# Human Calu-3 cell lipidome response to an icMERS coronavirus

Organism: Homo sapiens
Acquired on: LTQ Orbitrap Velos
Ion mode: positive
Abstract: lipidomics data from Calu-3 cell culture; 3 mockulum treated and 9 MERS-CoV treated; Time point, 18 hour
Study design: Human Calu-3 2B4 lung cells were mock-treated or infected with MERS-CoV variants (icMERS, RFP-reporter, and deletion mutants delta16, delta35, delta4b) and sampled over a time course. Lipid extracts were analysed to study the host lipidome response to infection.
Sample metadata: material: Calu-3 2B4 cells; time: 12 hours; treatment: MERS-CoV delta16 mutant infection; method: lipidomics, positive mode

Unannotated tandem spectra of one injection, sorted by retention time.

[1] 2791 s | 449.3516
         mz rel_int (%)
   133.0458           6
   149.0230         100
   150.0263          68
   151.0276          26
   194.0222           6
   203.2225           5
   279.1068           6
   309.0985           5
   430.7641           5
   443.7007           5

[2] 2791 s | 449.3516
         mz rel_int (%)
    85.0629          29
    86.0783          12
   100.0803          10
   141.0738          81
   142.0963          69
   143.1066          16
   148.9968           5
   289.1693          44
   290.2146          98
   291.1711         100
   307.1955           4
   308.2056          19
   309.2903          22
   431.4510           8

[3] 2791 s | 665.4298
         mz rel_int (%)
   146.9814           6
   479.2343          15
   495.2640           7
   497.2437          36
   535.2958          43
   541.4769          39
   553.3044          24
   591.3581          79
   609.3718           5
   647.4211         100

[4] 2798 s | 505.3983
         mz rel_int (%)
   139.1140          20
   179.1726          25
   189.1737          38
   235.2655          27
   249.2648          34
   265.2721          14
   283.2618          15
   287.3457          15
   305.3737          30
   311.1328          26
   351.4299          63
   368.4083          26
   435.1942          16
   441.4005          38
   442.2053          48
   445.3724          25
   449.5109          28
   477.5462          28
   486.5374          37
   487.5388         100
   488.4362          98
   496.9044          13

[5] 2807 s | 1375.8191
         mz rel_int (%)
   961.5386          46
  1063.2609          36
  1087.8878          50
  1107.6866          17
  1119.4431          17
  1229.7815           9
  1256.6171          16
  1310.7833          35
  1316.1476          38
  1330.0233          35
  1357.6577         100

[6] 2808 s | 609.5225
         mz rel_int (%)
   141.0256           5
   155.1297          11
   158.9068           6
   171.0609          11
   183.0589          12
   197.1208           5
   225.2486          18
   263.2060          17
   281.3039          47
   289.1992           6
   293.2616          10
   311.2305          10
   355.1129         100
   367.3168           9
   369.3756           7
   371.1940           9
   549.4435          27
   551.5192           6
   553.3367          22
   577.2248           6
   591.4628          77
   592.6359          40

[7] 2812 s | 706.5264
         mz rel_int (%)
   184.0729         100
   185.0765          26
   186.0774          11

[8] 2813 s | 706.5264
         mz rel_int (%)
   183.9803         100
   184.9949          32
   185.9628          11

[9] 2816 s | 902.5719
         mz rel_int (%)
   455.3483          82
   456.4297          70
   469.4213         100
   470.3701          87
   505.2903           7
   599.5256           8
   603.5310          17
   612.4420          14
   621.5482           8
   642.6990          17
   684.6844           8
   717.4189          18
   723.8512           8
   801.5532          10
   817.6484          33
   820.8135          22
   842.6559           9
   843.6147          16
   844.7352          13
   858.8093          12
   884.5738          32
   885.6739          28

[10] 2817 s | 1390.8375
         mz rel_int (%)
   477.4164          74
   522.7739          36
   618.5200          36
   672.6517          29
   791.6688          25
   794.5145          96
   828.9116          34
   879.7672          95
  1026.6508         100
  1035.8246          53
  1068.0638          95
  1229.6487          76
  1374.0215          95

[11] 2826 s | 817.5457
         mz rel_int (%)
   203.1541           5
   219.0869          70
   526.3694          18
   535.6654           6
   576.3145          15
   632.3964          15
   688.4821          34
   744.4621         100
   799.7012           5
   800.6489           7

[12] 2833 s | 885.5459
         mz rel_int (%)
   108.8960          13
   111.9734          13
   137.9972          13
   150.0648          13
   169.9636          14
   184.0717          41
   192.0039          13
   267.2088          26
   283.0182         100
   284.0199          16
   285.0248          18
   285.2207          52
   300.7347          13
   318.8576          14
   341.2463          87
   341.3036          90
   584.0035          13
   617.4557          18
   620.2338          13
   625.5145          68
   697.3664          14
   741.4304          23

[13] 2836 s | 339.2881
         mz rel_int (%)
    81.0010          14
    83.0220           9
    95.0215          22
    97.0546          14
   107.0201           6
   108.9981          17
   111.1043           8
   121.0021          22
   123.0241           8
   125.0148           5
   134.9884          21
   137.0503           6
   149.0348          16
   151.0442           9
   153.0461           5
   163.0640          13
   165.0522           6
   177.0746           6
   191.2126           6
   247.2067          55
   265.2171         100
   321.2802           9

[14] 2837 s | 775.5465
         mz rel_int (%)
   184.0730         100
   185.0768          10
   339.2893          15
   592.5026           5

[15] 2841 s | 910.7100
         mz rel_int (%)
   283.0023          45
   284.0653           9
   627.6730           6
   628.7036          20
   635.4534           4
   648.5938           7
   649.6069          18
   650.5621         100
   651.7175          17
   668.6475           7
   726.6970           6
   892.7078           7

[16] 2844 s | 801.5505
         mz rel_int (%)
   146.9813          10
   184.0730          36
   219.1738         100
   618.4561          20

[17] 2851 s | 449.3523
         mz rel_int (%)
   149.0231         100
   150.0264          77
   151.0280          31
   185.9741           4
   253.9405           4
   259.7987           4
   337.2340          20

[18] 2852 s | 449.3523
         mz rel_int (%)
    85.0731          23
    86.0311           9
    99.0558          17
   100.0664          12
   141.0783          75
   142.0786          58
   143.1139          17
   148.9882          20
   149.9454          15
   150.9767          10
   167.0709           5
   289.2968          38
   290.2092          97
   291.1792         100
   307.1936           9
   308.2367          30
   309.2319          31
   431.4366          18

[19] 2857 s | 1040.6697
         mz rel_int (%)
   518.6071           5
   536.5171          22
   554.6454           7
   698.6290           8
   860.8107          16
   878.7585           6
  1022.0187           5
  1022.8580         100
  1023.8115           8

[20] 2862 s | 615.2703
         mz rel_int (%)
   239.1773          30
   240.2486           7
   241.1512           9
   327.2983          17
   328.3524          25
   329.2526           7
   340.1180           5
   341.0615           5
   342.0184          12
   597.6122          21
   598.2800         100

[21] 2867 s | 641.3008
         mz rel_int (%)
   194.9595          17
   221.2701           8
   253.2808          10
   260.2147          10
   339.6932           9
   342.4005          10
   355.4315           7
   464.8974          13
   469.4748          14
   477.3638          10
   516.5673          18
   517.5528          49
   522.4252           7
   529.4938          16
   542.5163           7
   581.5646          13
   583.3842          12
   585.4437          75
   596.5604          27
   605.6124          10
   623.5748         100
   624.5513          65

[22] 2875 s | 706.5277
         mz rel_int (%)
   183.9478         100
   184.9640          32
   186.0411          15

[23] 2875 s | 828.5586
         mz rel_int (%)
   146.9806           4
   184.0729         100
   472.1776          10
   490.1863           6
   645.4812          11
   748.7173           4
   769.4669           7
   800.3622           4

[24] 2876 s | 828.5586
         mz rel_int (%)
   184.0666          21
   271.7761           6
   437.4443           8
   478.4762           8
   490.3445           7
   572.7000           6
   616.7374           9
   629.7715          29
   643.6265          21
   645.6254          23
   687.7013           9
   727.7933          17
   741.6608          15
   743.7108          19
   751.6988           8
   754.6714          15
   768.6620          18
   769.6832          70
   770.7976           8
   781.0727          13
   810.5856         100
   811.6912          29

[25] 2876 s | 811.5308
         mz rel_int (%)
    95.0851           7
   146.9816          11
   184.0731         100
   185.0766          10
   188.1318           4
   205.8199           4
   305.9818           8
   339.2887          14
   340.2928           9
   341.3046          12
   342.3096          10
   521.4644           5
   530.8713           4
   543.4355          13
   620.9560           4
   626.5217          51
   667.4353          14
   726.5104           7

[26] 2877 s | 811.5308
         mz rel_int (%)
   625.6439           9
   626.6052         100
   726.5961          10
   793.7149          11

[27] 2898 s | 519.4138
         mz rel_int (%)
   262.2595           8
   263.3233          10
   311.2827           7
   459.2896           5
   463.4405           7
   473.4686           6
   474.3206           4
   483.4758           5
   501.5237         100
   502.4665          14

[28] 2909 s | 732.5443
         mz rel_int (%)
   183.9914         100
   184.9846          27
   185.9850          12

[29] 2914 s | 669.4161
         mz rel_int (%)
   250.9972           6
   257.2211           7
   295.2579           9
   318.2151           9
   437.4113          12
   537.3715          11
   539.7523          14
   553.9768           8
   593.7581           9
   596.5283           7
   609.6793           9
   610.8119          14
   611.5365         100
   612.3654           9
   613.3910          39
   624.4596           6
   625.8391           9
   634.5192          15
   651.0197           6
   651.6239          87
   652.3737          27
   660.8545          10

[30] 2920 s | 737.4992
         mz rel_int (%)
   184.0573          94
   185.0621           9
   309.3785           8
   364.9330           9
   378.3399          15
   453.3425           7
   521.6945           7
   547.6645           7
   551.5203           9
   552.6863          25
   578.7590           7
   584.0013           7
   596.5539         100
   639.6265          56
   645.6644           7
   677.7198           9
   678.7564          27
   679.5665          19
   710.5533           7
   718.9901          29
   719.7963          46
   720.6400          24

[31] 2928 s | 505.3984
         mz rel_int (%)
   123.0421           4
   221.1020           5
   281.1877          13
   282.9282          27
   364.3791           4
   403.4867           4
   417.2073          15
   434.4121           4
   443.5435           5
   445.4859          13
   447.2784          10
   448.4412           5
   449.4862           8
   459.4644           9
   463.7123           5
   487.5822         100
   488.5937          22
   489.3947           4
   497.1389          31

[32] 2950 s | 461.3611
         mz rel_int (%)
    85.0334          30
    99.0648          35
   113.0347           9
   141.0590          70
   149.0085          10
   155.1131          63
   289.1060         100
   303.2030          80
   307.1973          34
   321.2334          27

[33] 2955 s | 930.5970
         mz rel_int (%)
   286.9408          13
   469.3898          83
   470.4427          87
   483.4054          90
   484.4513         100
   485.2630           5
   911.6799           5
   912.7446           7
   913.8587           7

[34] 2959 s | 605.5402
         mz rel_int (%)
   135.0809           8
   137.0261           7
   149.0645          10
   150.1160           8
   151.0309          13
   247.1629          12
   248.2354          21
   249.1919          10
   265.2268          81
   266.2093         100
   267.2196          43
   321.3423          14
   322.3279          24
   323.3669          15
   349.2957           9
   531.6205          44
   545.6276           9
   547.6143           9
   549.5666          14
   569.6077           8
   587.6807          32
   588.6104          11

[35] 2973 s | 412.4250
         mz rel_int (%)
   301.3078           7
   394.4505         100
   395.4634          14

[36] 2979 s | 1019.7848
         mz rel_int (%)
   467.4346          52
   480.5777          31
   483.4517          31
   499.5316          59
   567.3653          33
   613.5477          50
   657.8031          51
   659.6312          64
   759.5903         100
   785.9197          48
   809.9172          28
   820.8224          37
   824.8858          33
   833.8184          28
   834.7183          31
   842.0146          50
   959.7410          49
   961.0777          49
   961.9254          58
   974.1604          44
   983.9698          44
  1002.0818          72

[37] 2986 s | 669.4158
         mz rel_int (%)
   250.2496           7
   251.3031          11
   264.3224          12
   295.2899          11
   379.3574           4
   451.2072           4
   472.3338           4
   489.5630          15
   491.8908           7
   499.2953           5
   506.5994          15
   507.5476           5
   565.3840           4
   611.4669         100
   615.6167           5
   641.7306           5
   651.4935          39
   652.2626           4
   653.5429           6

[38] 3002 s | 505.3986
         mz rel_int (%)
   429.4359           5
   433.4558           9
   445.4293           7
   447.2939           9
   449.4315           7
   454.3290           5
   459.4755           6
   477.3879           5
   487.4641         100
   488.4579          28
   496.9314          18

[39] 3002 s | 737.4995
         mz rel_int (%)
   184.0730          48
   185.0766           9
   299.1418           7
   327.1743          11
   473.1665           4
   605.3645           7
   639.4392         100
   661.4350           6

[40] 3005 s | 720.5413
         mz rel_int (%)
   184.0007         100
   184.9887          28
   186.0088          11
   362.2823           6
   702.6432           5

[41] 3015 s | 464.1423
         mz rel_int (%)
   108.0155           6
   118.8880           5
   149.0445          34
   151.0417           8
   165.9886           6
   180.8063           5
   191.0179           6
   223.9109           6
   312.1807           5
   325.2972           6
   329.0623           5
   341.0173          16
   342.0188          16
   343.0150         100
   359.0274           8
   360.0321           7
   361.0252          70
   431.0860          16

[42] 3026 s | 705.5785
         mz rel_int (%)
   184.0730         100
   185.0766          25
   186.0774          10

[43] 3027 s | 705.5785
         mz rel_int (%)
   183.9947         100
   184.9746          29
   185.9747           9
   687.6116          11

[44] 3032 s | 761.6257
         mz rel_int (%)
   183.9721         100
   185.0047          15
   284.0805           5
   429.1719           4
   504.3826           5
   505.2513           6
   506.0858           6
   523.4570           6
   576.6838          16
   663.6066           6
   664.5568           6
   701.8098           5
   702.6099           9
   703.6550           6
   743.5676          10
   744.5295          10

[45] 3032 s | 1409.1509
         mz rel_int (%)
   703.7299          58
   704.7120         100
   705.6619          63
   706.6456           8
   718.6969           4
   886.7280          30
   887.7374          72
   888.6919          56
   889.6826           9

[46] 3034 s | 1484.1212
         mz rel_int (%)
   703.6689          46
   704.7173          42
   780.6494          69
   781.6713          67
   794.7302           8
   795.6569           7
   963.7094          76
   964.7373         100

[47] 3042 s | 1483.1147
         mz rel_int (%)
   703.6282          47
   780.6396          82
   794.6901           8
   962.8746           5
   963.7002         100

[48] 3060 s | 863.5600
         mz rel_int (%)
   522.3357           8
   540.5919          17
   604.5936           5
   653.6063         100
   654.2597           7
   679.6285          28
   743.6364           5
   763.3932           7
   764.1782           6
   782.1169           4
   805.5070           8
   806.7249          20
   822.5292           7
   846.7520          24
   847.5979           7

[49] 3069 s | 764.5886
         mz rel_int (%)
   184.0728         100
   337.2734          10
   623.5018          13
   666.4579           9

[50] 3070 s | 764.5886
         mz rel_int (%)
   183.9813          11
   579.5897          22
   623.5563         100
   666.5029           9
   706.5694          71

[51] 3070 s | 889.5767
         mz rel_int (%)
    99.0671           5
   121.9513           5
   184.0730         100
   271.2416           8
   289.2504          17
   317.0562           7
   331.8772           6
   341.3022           7
   345.2785          21
   401.9999           6
   445.9995           6
   506.1856           7
   554.5801           6
   629.5498          19
   650.5229           5
   752.0670           6
   786.2690           6
   857.2691           7
   866.8064           6

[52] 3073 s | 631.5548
         mz rel_int (%)
   145.0627          11
   159.1212           8
   163.1519          16
   164.0850           8
   175.0559          10
   176.0746           8
   189.1306           9
   267.2144          12
   268.2030          16
   271.1929          12
   272.2400          15
   289.2189          15
   290.2123          18
   327.3008           9
   328.3195           9
   341.3290          11
   342.3096          11
   345.2894          69
   346.2783         100
   347.2821          24
   556.5933          13
   557.6650          10

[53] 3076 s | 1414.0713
         mz rel_int (%)
   706.6857          89
   707.6004         100
   708.5870          16
   720.6508          13
   721.6450          15
   889.6812           5
   890.7023           7
  1354.0753           4

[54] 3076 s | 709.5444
         mz rel_int (%)
   184.0729         100
   185.0766          34
   186.0773          27

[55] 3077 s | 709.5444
         mz rel_int (%)
   184.0396         100
   185.0193          37
   186.0436          24

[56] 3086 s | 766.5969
         mz rel_int (%)
   146.9816           7
   184.0730         100
   185.0766          10
   583.4683          11
   625.5096          10
   707.4608           6

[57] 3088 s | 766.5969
         mz rel_int (%)
   183.9882          20
   583.6254           7
   623.6812           5
   624.6266          12
   625.6089         100
   668.6353           5
   707.5729          44
   708.6277          54

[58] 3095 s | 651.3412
         mz rel_int (%)
   277.2138          10
   295.2479          74
   321.9792          37
   341.2981           6
   632.5723           5
   634.2206         100

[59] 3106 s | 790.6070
         mz rel_int (%)
   183.9999          27
   603.6718           6
   604.6410           9
   605.6287          60
   649.5897          36
   692.5567           9
   731.6544           5
   732.6367         100
   772.6455           9

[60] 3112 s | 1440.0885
         mz rel_int (%)
   706.6562          90
   707.6299          87
   708.6034          15
   720.6299          13
   721.6591          14
   732.6464          93
   733.6161         100
   734.6136          18
   746.6525          12
   747.6464          15
   889.7473           4
   890.6943           6
   915.6765           4
   916.6809           7
  1380.0781           8

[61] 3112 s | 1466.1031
         mz rel_int (%)
   732.5936          73
   733.6097         100
   734.6013          34
   746.6238          11
   747.6398          15
   748.6903           6
   915.7424           4
   916.6865           7
  1407.1660           5

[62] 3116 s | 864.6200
         mz rel_int (%)
   103.0394           6
   108.0294           6
   120.8500           6
   184.0730          29
   284.2956          27
   423.7078           5
   481.9796           7
   522.5234         100
   526.5820           6
   540.5439           7
   653.5277           8
   670.0107           6
   788.3060           7

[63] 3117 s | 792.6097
         mz rel_int (%)
   146.9815          16
   184.0730         100
   185.0765           7
   587.5024           7
   609.4847          28
   733.4734          10
